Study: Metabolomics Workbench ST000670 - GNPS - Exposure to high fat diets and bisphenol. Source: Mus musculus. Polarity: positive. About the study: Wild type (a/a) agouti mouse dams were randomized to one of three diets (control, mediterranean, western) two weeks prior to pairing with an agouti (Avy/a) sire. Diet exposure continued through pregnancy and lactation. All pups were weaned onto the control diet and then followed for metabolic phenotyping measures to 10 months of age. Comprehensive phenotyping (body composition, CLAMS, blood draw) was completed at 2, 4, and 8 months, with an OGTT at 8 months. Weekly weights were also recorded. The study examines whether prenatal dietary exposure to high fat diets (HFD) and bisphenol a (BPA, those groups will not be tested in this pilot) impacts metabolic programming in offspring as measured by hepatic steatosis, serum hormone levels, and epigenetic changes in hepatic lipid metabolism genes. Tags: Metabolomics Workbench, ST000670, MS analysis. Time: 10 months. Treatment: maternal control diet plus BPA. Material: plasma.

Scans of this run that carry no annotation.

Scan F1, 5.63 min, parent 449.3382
mz:
59.062, 149.024, 165.091, 166.088, 167.035, 289.179, 307.191, 307.205, 429.372, 447.296, 447.319, 447.350, 447.381, 447.405, 449.344
Relative intensity:
10000, 3242, 467, 390, 313, 618, 584, 318, 439, 768, 256, 4529, 640, 512, 4282

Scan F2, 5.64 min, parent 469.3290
mz:
133.082, 147.074, 149.059, 151.074, 163.075, 165.091, 167.104, 169.087, 177.091, 179.104, 181.084, 187.113, 191.109, 195.102, 205.128, 251.161, 261.178, 265.178, 279.206, 283.170, 307.227, 321.244, 373.312, 391.317, 409.319, 409.338, 447.352, 447.377, 449.350, 449.435, 451.068, 451.215, 451.331, 451.380, 469.326
Relative intensity:
358, 940, 568, 1334, 990, 1593, 401, 605, 3211, 1008, 626, 848, 857, 1083, 888, 1842, 250, 252, 1498, 261, 679, 833, 599, 1227, 471, 2979, 4050, 1967, 7324, 1314, 329, 988, 1976, 8067, 10000

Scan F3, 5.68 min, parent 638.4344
mz:
88.112, 223.056, 271.205, 279.111, 327.076, 335.174, 383.141, 383.174, 397.063, 439.201, 453.111, 453.123, 495.269, 509.184, 551.329, 551.366, 565.242, 568.355, 569.242, 596.384, 596.472, 609.381, 609.553, 621.307, 621.347, 638.435
Relative intensity:
4500, 369, 558, 220, 417, 452, 1165, 290, 197, 4016, 280, 350, 3093, 1714, 6060, 232, 1017, 471, 236, 2463, 241, 8188, 1016, 6396, 551, 10000

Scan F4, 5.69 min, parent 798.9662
mz:
149.024, 167.032, 184.073, 279.155, 391.285, 392.290, 554.515, 558.476, 571.462, 572.527, 593.454, 717.449, 719.571, 734.570, 741.548, 776.517
Relative intensity:
643, 247, 1167, 235, 1495, 420, 874, 291, 278, 932, 1220, 1389, 1066, 984, 800, 10000

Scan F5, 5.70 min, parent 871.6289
mz:
88.077, 88.114, 184.075, 643.471, 754.526, 767.455, 776.516, 784.578, 808.567, 808.586, 808.631, 822.482, 822.579, 826.535, 834.598, 852.506, 852.566, 852.613, 852.657
Relative intensity:
679, 4637, 803, 1419, 269, 1061, 390, 864, 259, 216, 319, 10000, 201, 8868, 850, 1210, 2481, 772, 634

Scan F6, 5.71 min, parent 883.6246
mz:
100.112, 184.073, 643.468, 665.329, 767.462, 782.559, 784.578, 808.577, 822.482, 826.535, 826.598, 852.566, 871.618, 883.631
Relative intensity:
479, 189, 440, 222, 381, 437, 304, 247, 2607, 2275, 337, 424, 9341, 10000

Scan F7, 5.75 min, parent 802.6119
mz:
203.143, 219.174, 220.178, 619.470, 729.467, 743.462, 785.530, 799.981
Relative intensity:
272, 10000, 6006, 421, 466, 401, 3062, 218

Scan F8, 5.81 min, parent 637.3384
mz:
291.197, 345.206, 353.188, 375.119, 431.175, 531.406, 531.440, 637.342
Relative intensity:
793, 1943, 1092, 600, 781, 10000, 2411, 9248

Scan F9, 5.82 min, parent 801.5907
mz:
184.073, 219.175, 780.553, 784.526, 794.509
Relative intensity:
226, 10000, 2059, 1326, 466

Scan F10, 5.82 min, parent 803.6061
mz:
184.073, 203.143, 219.175, 220.178, 221.180, 413.268, 620.476, 728.458, 744.468, 756.559, 780.553, 784.527, 786.537, 801.551, 803.599
Relative intensity:
3398, 200, 7603, 1345, 293, 468, 667, 155, 891, 196, 550, 971, 481, 6787, 10000

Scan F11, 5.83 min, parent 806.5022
mz:
184.073, 803.540, 803.607, 804.554, 806.504
Relative intensity:
3547, 409, 307, 10000, 295

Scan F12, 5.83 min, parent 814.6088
mz:
184.073, 756.554, 804.555, 806.566, 814.603
Relative intensity:
2334, 10000, 2050, 4983, 2399

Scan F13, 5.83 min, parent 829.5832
mz:
184.073, 756.553, 804.551, 806.567, 814.542, 814.608, 829.582
Relative intensity:
2676, 10000, 743, 1942, 447, 1368, 3113

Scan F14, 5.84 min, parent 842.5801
mz:
184.074, 830.569, 842.578
Relative intensity:
4958, 10000, 1071

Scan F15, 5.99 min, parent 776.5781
mz:
184.073, 725.556, 768.553, 776.579
Relative intensity:
3333, 234, 6777, 10000

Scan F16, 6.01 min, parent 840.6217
mz:
184.073, 782.571, 806.570, 840.622
Relative intensity:
1714, 10000, 1005, 1788

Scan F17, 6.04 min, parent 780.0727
mz:
184.073, 595.468, 596.474, 597.476, 720.465, 721.471, 744.552, 756.556, 778.056, 778.534
Relative intensity:
10000, 271, 902, 831, 717, 1117, 7069, 367, 282, 448

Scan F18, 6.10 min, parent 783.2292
mz:
124.999, 184.073, 185.076, 781.062
Relative intensity:
311, 10000, 2091, 745

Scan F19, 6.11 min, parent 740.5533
mz:
184.073, 599.503, 711.574, 729.521, 729.589, 740.544
Relative intensity:
4377, 4917, 161, 386, 7295, 10000

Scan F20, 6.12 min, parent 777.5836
mz:
184.073, 561.491, 583.458, 583.483, 625.514, 707.460, 725.555, 726.565, 727.576, 754.531, 756.553, 764.118, 766.543, 777.579
Relative intensity:
1614, 236, 513, 267, 201, 1057, 246, 217, 213, 361, 4941, 211, 10000, 2137

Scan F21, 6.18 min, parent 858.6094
mz:
184.073, 185.076, 832.586
Relative intensity:
4197, 559, 10000

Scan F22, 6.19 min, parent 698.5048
mz:
119.085, 413.326, 547.396, 561.379, 681.472, 698.497
Relative intensity:
2644, 313, 464, 264, 10000, 4348

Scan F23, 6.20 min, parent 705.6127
mz:
124.998, 184.073, 264.268, 502.497, 520.509, 682.559, 700.572
Relative intensity:
204, 10000, 1312, 399, 1290, 3139, 830

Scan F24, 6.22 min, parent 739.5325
mz:
184.073, 185.077, 186.077, 556.505, 680.498, 705.582, 734.562, 735.561, 737.212
Relative intensity:
802, 305, 316, 5051, 8182, 343, 323, 10000, 228

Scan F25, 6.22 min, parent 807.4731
mz:
124.999, 184.073, 184.961, 185.076, 739.572, 804.986
Relative intensity:
450, 10000, 319, 2931, 210, 1384

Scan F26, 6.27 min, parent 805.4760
mz:
124.999, 146.981, 184.073, 185.076, 600.505, 621.486, 622.488, 745.477, 746.481, 759.573, 782.564, 787.608
Relative intensity:
314, 281, 10000, 1235, 469, 784, 4820, 502, 4368, 4384, 419, 206

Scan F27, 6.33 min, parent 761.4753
mz:
124.999, 184.073, 185.076, 186.077, 187.080, 759.141
Relative intensity:
218, 10000, 3702, 2453, 285, 438

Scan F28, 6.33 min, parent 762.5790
mz:
184.073, 185.076, 186.077, 187.080, 760.140, 760.576, 762.582
Relative intensity:
1746, 775, 712, 149, 60, 71, 10000

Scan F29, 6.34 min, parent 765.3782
mz:
184.073, 185.075, 186.076, 579.534, 580.538, 623.506, 624.503, 748.547, 761.577, 762.581
Relative intensity:
960, 449, 501, 2998, 3972, 233, 2888, 295, 547, 10000

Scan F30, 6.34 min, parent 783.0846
mz:
86.097, 125.000, 184.073, 184.960, 185.076, 780.064, 781.061
Relative intensity:
277, 633, 10000, 234, 1778, 229, 581

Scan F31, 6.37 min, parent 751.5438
mz:
184.072, 327.290, 579.533, 720.553
Relative intensity:
1361, 287, 10000, 6455

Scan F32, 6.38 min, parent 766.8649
mz:
184.072, 579.532, 580.537, 581.541, 720.549, 758.568, 759.570
Relative intensity:
1650, 1331, 324, 298, 248, 10000, 612

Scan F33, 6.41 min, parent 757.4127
mz:
124.999, 184.072, 185.076
Relative intensity:
251, 10000, 537

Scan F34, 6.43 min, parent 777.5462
mz:
124.999, 184.072, 185.075, 478.329, 497.342, 502.328, 503.330, 575.500, 576.506, 758.569, 759.571
Relative intensity:
545, 10000, 2477, 677, 245, 936, 282, 357, 346, 248, 7197

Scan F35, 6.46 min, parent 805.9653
mz:
146.981, 184.073, 185.076, 601.517, 623.499, 747.491, 784.581, 785.585, 786.588, 787.596, 788.596, 803.993
Relative intensity:
281, 10000, 367, 474, 2389, 2798, 2744, 3401, 875, 221, 6084, 350

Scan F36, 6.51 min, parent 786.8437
mz:
124.999, 184.073, 185.076, 186.077, 784.068
Relative intensity:
320, 10000, 3946, 1625, 822

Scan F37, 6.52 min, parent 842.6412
mz:
184.072, 784.582, 790.572, 842.631
Relative intensity:
1710, 10000, 2065, 2439

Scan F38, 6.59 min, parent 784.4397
mz:
86.097, 125.000, 184.073, 184.850, 184.865, 184.960, 185.068, 185.167, 496.339, 601.518, 782.072
Relative intensity:
255, 614, 10000, 320, 299, 615, 539, 314, 333, 419, 1826

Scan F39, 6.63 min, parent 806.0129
mz:
184.073, 601.516, 623.500, 734.570, 747.493, 784.583, 785.586, 786.592, 792.588
Relative intensity:
6143, 234, 1414, 355, 1436, 1716, 1209, 450, 10000

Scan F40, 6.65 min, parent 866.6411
mz:
184.072, 647.501, 771.492, 772.585, 808.584, 830.565, 866.634
Relative intensity:
1299, 1013, 1014, 317, 10000, 4844, 1913
